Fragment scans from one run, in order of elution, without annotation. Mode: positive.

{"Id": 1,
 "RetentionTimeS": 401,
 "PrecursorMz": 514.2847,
 "msms": [[487.2999, 100], [417.2164, 50], [399.2041, 50], [269.1412, 50], [265.1307, 50], [226.1676, 50], [184.0793, 50], [177.0321, 25], [175.1243, 25], [170.0564, 25], [158.0962, 25], [156.0794, 25], [86.1001, 50], [70.0690, 50]]}

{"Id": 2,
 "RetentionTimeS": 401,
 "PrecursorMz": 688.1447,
 "msms": [[688.1382, 100], [666.4211, 75], [649.1348, 50], [444.2630, 50], [325.7805, 25], [314.9643, 25], [305.9044, 25], [278.7006, 25], [261.1321, 50], [260.9505, 25], [258.1069, 25], [250.1005, 25], [187.1120, 25], [166.1879, 25]]}

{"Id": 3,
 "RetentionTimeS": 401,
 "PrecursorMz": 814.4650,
 "msms": [[814.4720, 100], [797.4717, 17], [374.0470, 9], [355.2204, 9], [354.0268, 9], [346.1096, 9], [345.8220, 9], [261.1299, 9], [238.1755, 9], [212.0424, 9], [120.1104, 9], [102.9055, 9], [71.0299, 9], [63.9649, 9]]}

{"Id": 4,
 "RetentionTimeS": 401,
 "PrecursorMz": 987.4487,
 "msms": [[814.4560, 100], [546.0547, 25], [541.6663, 25], [500.0554, 25], [499.8920, 25], [450.0074, 25], [351.4243, 25], [324.7641, 25], [262.9727, 25], [260.8143, 25], [146.9075, 25], [94.9507, 25], [80.0676, 25], [43.0019, 25]]}

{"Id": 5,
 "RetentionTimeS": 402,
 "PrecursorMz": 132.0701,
 "msms": [[86.0637, 31], [73.0661, 16], [69.0762, 8], [68.0556, 100], [66.9794, 8], [65.9676, 8], [62.9295, 78], [59.0350, 8], [58.0694, 16], [57.0554, 8], [44.0524, 39], [43.0305, 8], [42.0378, 8], [41.0388, 23]]}

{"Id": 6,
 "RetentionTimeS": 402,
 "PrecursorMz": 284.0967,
 "msms": [[151.0518, 67], [150.9499, 67], [110.0746, 67], [103.8944, 67], [98.0556, 33], [89.0619, 33], [86.0989, 100], [85.0251, 33], [84.0753, 33], [81.0477, 33], [73.0181, 33], [71.0725, 33], [70.0643, 67], [44.0486, 33]]}

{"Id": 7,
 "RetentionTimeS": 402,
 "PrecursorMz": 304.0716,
 "msms": [[286.0618, 75], [211.0266, 100], [185.0551, 75], [175.0222, 75], [157.0132, 50], [156.0707, 75], [130.0547, 75], [129.0151, 75], [125.0080, 50], [111.1210, 50], [101.0266, 50], [84.0444, 75], [74.0098, 50], [70.0679, 50]]}

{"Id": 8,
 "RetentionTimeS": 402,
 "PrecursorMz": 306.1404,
 "msms": [[186.0275, 7], [185.0436, 8], [181.0658, 8], [177.0397, 37], [169.0646, 9], [159.0821, 32], [131.0487, 41], [130.0547, 44], [112.0444, 8], [85.0407, 16], [84.0457, 66], [76.0414, 10], [74.0630, 100], [56.0513, 15]]}

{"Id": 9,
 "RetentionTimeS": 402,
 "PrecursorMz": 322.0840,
 "msms": [[259.0494, 28], [175.0296, 28], [159.0803, 28], [155.0856, 28], [136.0376, 18], [131.0519, 37], [130.0547, 89], [129.0087, 18], [102.0604, 28], [85.0445, 18], [84.0470, 100], [74.0606, 28], [64.9228, 18], [56.0482, 28]]}

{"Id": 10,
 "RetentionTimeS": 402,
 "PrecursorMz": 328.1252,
 "msms": [[328.1287, 59], [283.1054, 73], [266.0814, 44], [239.0722, 59], [231.0998, 44], [199.0760, 44], [156.0848, 29], [152.0379, 29], [143.0596, 29], [127.0559, 29], [126.0567, 29], [110.0761, 29], [70.0667, 100], [46.0654, 29]]}

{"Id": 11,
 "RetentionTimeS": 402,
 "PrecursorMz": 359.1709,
 "msms": [[244.1072, 12], [212.1059, 12], [155.0856, 17], [148.0665, 12], [141.1080, 12], [130.0531, 8], [127.0908, 12], [125.0741, 8], [116.0681, 8], [115.0514, 8], [88.0792, 22], [87.0587, 8], [84.0431, 8], [70.0679, 100]]}

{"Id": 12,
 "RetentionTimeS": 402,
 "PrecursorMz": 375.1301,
 "msms": [[243.0785, 23], [242.0891, 9], [225.0700, 9], [188.0572, 9], [153.0777, 9], [152.0518, 9], [147.0575, 5], [128.0511, 35], [110.0378, 100], [101.1114, 9], [88.0423, 9], [84.0921, 9], [72.0844, 14], [70.0679, 14]]}

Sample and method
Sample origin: Homo sapiens
MS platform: ABI Sciex 6600 TripleTOF
Preparation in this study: Cells extracted with acetonitrile:methanol:water 2:2:1 with labeled internal standards, homogenized, sonicated, dried, reconstituted in 50% acetonitrile; HILIC (BEH Amide) UPLC with TripleTOF 6600 IDA, positive mode.
Run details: material: breast cancer cells; strain: MCF-7; genotype: YEATS9 knockdown; chromatography: Reversed phase; ACQUITY UPLC BEH Amide (100 x 2.1mm,1.7um)
Dataset: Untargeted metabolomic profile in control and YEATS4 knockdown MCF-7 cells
